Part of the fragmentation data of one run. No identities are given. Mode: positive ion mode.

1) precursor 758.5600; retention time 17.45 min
184.049(1.00)
185.042(0.22)
186.037(0.06)

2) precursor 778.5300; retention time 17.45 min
146.982(0.55)
573.489(0.30)
595.471(1.00)
719.463(0.45)
778.537(0.23)

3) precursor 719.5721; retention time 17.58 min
184.090(1.00)
595.537(0.72)
701.634(0.19)
719.563(0.05)

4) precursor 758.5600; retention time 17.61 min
184.063(1.00)
185.074(0.22)
186.086(0.06)

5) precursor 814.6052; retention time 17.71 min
502.493(0.06)
627.656(0.11)
628.694(0.20)
629.644(1.00)
673.626(0.17)
755.609(0.06)
756.681(0.46)
796.781(0.07)
797.721(0.05)

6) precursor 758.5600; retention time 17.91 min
184.082(1.00)
185.023(0.21)

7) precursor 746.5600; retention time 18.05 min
184.077(1.00)
185.041(0.21)
186.051(0.06)
622.541(0.08)

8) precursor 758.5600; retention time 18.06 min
184.077(1.00)
185.056(0.24)
186.052(0.07)

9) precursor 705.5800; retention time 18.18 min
184.074(1.00)
185.077(0.27)
186.078(0.10)

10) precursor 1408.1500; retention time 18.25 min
703.775(1.00)
704.631(0.95)
705.550(0.21)
718.667(0.04)
886.774(0.61)
887.717(0.82)
888.656(0.22)

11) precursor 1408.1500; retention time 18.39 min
703.737(0.96)
704.718(1.00)
705.709(0.15)
717.714(0.05)
718.736(0.05)
886.767(0.68)
887.780(0.89)
888.759(0.16)

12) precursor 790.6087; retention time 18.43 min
184.049(0.13)
610.758(0.04)
649.617(0.16)
730.646(0.04)
732.638(1.00)

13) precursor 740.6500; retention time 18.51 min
184.111(1.00)
185.068(0.23)
186.074(0.06)
599.564(0.04)
681.680(0.05)
710.925(0.12)
721.861(0.06)
722.771(0.11)

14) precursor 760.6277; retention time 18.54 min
146.982(0.10)
184.074(0.20)
185.077(0.05)
577.564(1.00)
701.557(0.48)
760.631(0.04)

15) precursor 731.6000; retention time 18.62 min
184.074(1.00)
185.077(0.27)
186.078(0.11)

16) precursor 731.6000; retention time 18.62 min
184.049(1.00)
185.078(0.29)
186.097(0.12)
682.250(0.13)
713.663(0.15)

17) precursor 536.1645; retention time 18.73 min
147.066(0.11)
149.045(0.56)
167.056(0.08)
221.085(0.13)
223.064(0.11)
239.095(0.05)
281.051(1.00)
299.062(0.84)
326.966(0.11)
341.018(0.15)
344.977(0.19)
359.029(0.13)
415.037(0.58)

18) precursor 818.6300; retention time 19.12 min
184.076(1.00)
635.549(0.08)
759.590(0.80)
760.805(0.18)
780.752(0.22)
790.908(0.06)

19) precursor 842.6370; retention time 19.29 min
146.982(0.40)
184.073(0.55)
637.520(0.15)
659.501(1.00)
783.498(0.13)

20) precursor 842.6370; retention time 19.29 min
659.589(0.10)
783.504(1.00)
784.618(0.33)

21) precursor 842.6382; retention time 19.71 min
184.073(0.25)
550.486(0.05)
657.654(0.11)
782.665(0.09)
783.687(0.63)
784.687(1.00)
810.705(0.04)

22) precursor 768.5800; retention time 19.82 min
184.062(1.00)
185.079(0.19)
186.079(0.05)
527.412(0.08)
587.723(0.04)
709.675(0.18)

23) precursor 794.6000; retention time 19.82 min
184.080(1.00)
185.047(0.16)
527.399(0.05)
611.614(0.06)
735.623(0.35)

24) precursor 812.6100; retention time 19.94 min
184.084(1.00)
185.009(0.18)
752.561(0.16)
753.543(0.07)

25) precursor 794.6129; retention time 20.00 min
184.098(0.62)
611.600(0.15)
734.954(0.08)
735.624(1.00)

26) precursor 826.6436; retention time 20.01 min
184.083(0.17)
462.479(0.16)
463.359(0.04)
464.443(0.22)
465.364(0.06)
551.582(0.04)
552.491(0.04)
641.854(0.06)
643.619(0.10)
764.604(0.06)
766.208(0.13)
767.467(1.00)
768.632(0.53)
773.540(0.07)
782.589(0.06)
790.596(0.07)
791.537(0.04)
794.730(0.06)
795.740(0.11)
796.999(0.09)
808.768(0.12)
809.683(0.13)
818.120(0.04)
820.640(0.04)

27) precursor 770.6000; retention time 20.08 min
184.071(1.00)
185.038(0.19)

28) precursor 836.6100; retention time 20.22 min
184.058(1.00)
185.069(0.16)

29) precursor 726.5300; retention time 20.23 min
361.327(0.19)
362.349(0.25)
363.334(0.13)
364.315(0.87)
365.299(1.00)
366.276(0.38)
390.258(0.07)
667.605(0.05)
707.658(0.21)
708.629(0.31)

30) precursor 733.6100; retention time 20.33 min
184.074(1.00)
185.055(0.33)
186.057(0.12)
715.729(0.21)

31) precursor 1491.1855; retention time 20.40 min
731.708(0.46)
760.689(0.70)
774.686(0.09)
943.715(1.00)

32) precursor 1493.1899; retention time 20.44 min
731.757(0.37)
732.704(0.51)
733.760(0.25)
760.733(0.42)
761.727(0.61)
762.738(0.37)
774.852(0.06)
775.914(0.13)
943.785(0.46)
944.819(1.00)
945.851(0.68)

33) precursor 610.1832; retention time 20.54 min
149.045(0.18)
221.085(0.33)
239.095(0.12)
267.000(0.12)
281.052(0.21)
285.010(0.31)
299.062(0.17)
344.977(0.05)
355.071(1.00)
400.985(0.17)
415.037(0.11)
418.996(0.06)

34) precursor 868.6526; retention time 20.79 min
502.473(0.04)
808.633(0.09)
809.695(0.18)
810.806(1.00)

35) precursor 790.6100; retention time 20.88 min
184.074(1.00)
185.077(0.40)
186.078(0.41)
187.081(0.08)

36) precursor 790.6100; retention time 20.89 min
184.064(1.00)
185.040(0.42)
186.021(0.36)
187.071(0.08)

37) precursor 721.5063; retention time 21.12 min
184.180(1.00)
185.100(0.27)
186.167(0.10)
283.355(0.07)
403.370(0.08)
480.515(0.05)
519.407(0.05)
575.526(0.13)
576.455(0.06)
580.762(0.07)
597.614(0.10)
605.529(0.04)
649.449(0.04)
661.605(0.06)
685.539(0.06)
694.906(0.05)
703.654(0.05)
704.720(0.07)

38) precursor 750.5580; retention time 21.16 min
184.097(1.00)
185.039(0.17)
364.300(0.13)
387.341(0.07)
390.314(0.15)
392.367(0.09)
625.638(0.66)
626.639(0.47)
663.521(0.13)
706.537(0.08)
707.610(0.08)
732.723(0.09)

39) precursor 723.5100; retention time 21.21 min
184.051(0.25)
185.074(0.12)
186.101(0.12)
407.395(0.06)
576.923(0.09)
582.681(0.06)
593.362(0.07)
598.560(0.24)
599.603(0.42)
603.659(0.07)
607.625(0.04)
608.577(0.08)
625.674(1.00)
663.487(0.46)
664.527(0.82)
679.723(0.10)
680.632(0.07)
688.662(0.05)
694.681(0.04)
704.788(0.04)
705.628(0.26)
706.663(0.29)
714.402(0.07)

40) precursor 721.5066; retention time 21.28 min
184.092(1.00)
185.097(0.19)
186.059(0.11)
283.336(0.04)
479.501(0.04)

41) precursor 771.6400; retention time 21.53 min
184.033(1.00)
711.651(0.16)
712.674(0.04)
753.747(0.13)

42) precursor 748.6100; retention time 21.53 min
184.094(1.00)
185.079(0.18)

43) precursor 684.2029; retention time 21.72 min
147.066(0.07)
149.045(0.35)
167.056(0.06)
207.033(0.07)
221.085(0.48)
223.064(0.07)
225.043(0.34)
239.095(0.18)
267.000(0.10)
281.052(0.19)
285.010(0.23)
299.062(0.16)
341.018(1.00)
355.071(0.67)
359.029(0.96)
400.986(0.17)
418.997(0.06)
429.089(0.32)
475.004(0.08)

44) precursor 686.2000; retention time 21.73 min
149.045(0.69)
207.033(0.14)
221.085(0.77)
222.085(0.20)
223.080(0.23)
225.043(0.56)
227.040(0.15)
239.095(0.26)
281.052(0.21)
283.049(0.14)
285.010(0.33)
286.010(0.13)
287.007(0.18)
299.062(0.22)
341.018(0.99)
342.019(0.61)
343.016(1.00)
355.071(0.60)
356.071(0.41)
357.068(0.67)
359.029(0.99)
360.029(0.56)
361.027(0.93)
400.985(0.13)
402.982(0.19)
429.088(0.21)
430.090(0.18)
431.088(0.45)

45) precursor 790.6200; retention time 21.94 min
184.100(1.00)
185.027(0.16)
747.527(0.11)
790.614(0.15)

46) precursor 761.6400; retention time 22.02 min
184.063(1.00)
185.030(0.34)
186.088(0.09)
743.712(0.18)

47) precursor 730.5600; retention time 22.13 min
337.320(0.13)
338.322(0.20)
339.291(0.13)
392.362(0.60)
393.342(1.00)
394.329(0.68)
589.629(0.12)
712.667(0.36)
713.616(0.05)

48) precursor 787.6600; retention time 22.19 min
184.067(1.00)
185.076(0.24)
186.071(0.09)
769.759(0.19)

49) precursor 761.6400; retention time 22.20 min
184.074(1.00)
185.077(0.20)
186.078(0.07)

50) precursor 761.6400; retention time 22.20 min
184.064(1.00)
185.033(0.25)
186.044(0.08)
743.677(0.14)

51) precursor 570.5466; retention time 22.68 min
123.141(0.06)
135.159(0.09)
149.165(0.06)
225.266(0.53)
272.323(1.00)
299.328(0.53)
328.367(0.21)
553.592(0.10)

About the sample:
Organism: Homo sapiens
Acquired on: LTQ Velos ETD
Material: blood plasma
Method: LC-MS/MS lipidomics, positive mode
Study: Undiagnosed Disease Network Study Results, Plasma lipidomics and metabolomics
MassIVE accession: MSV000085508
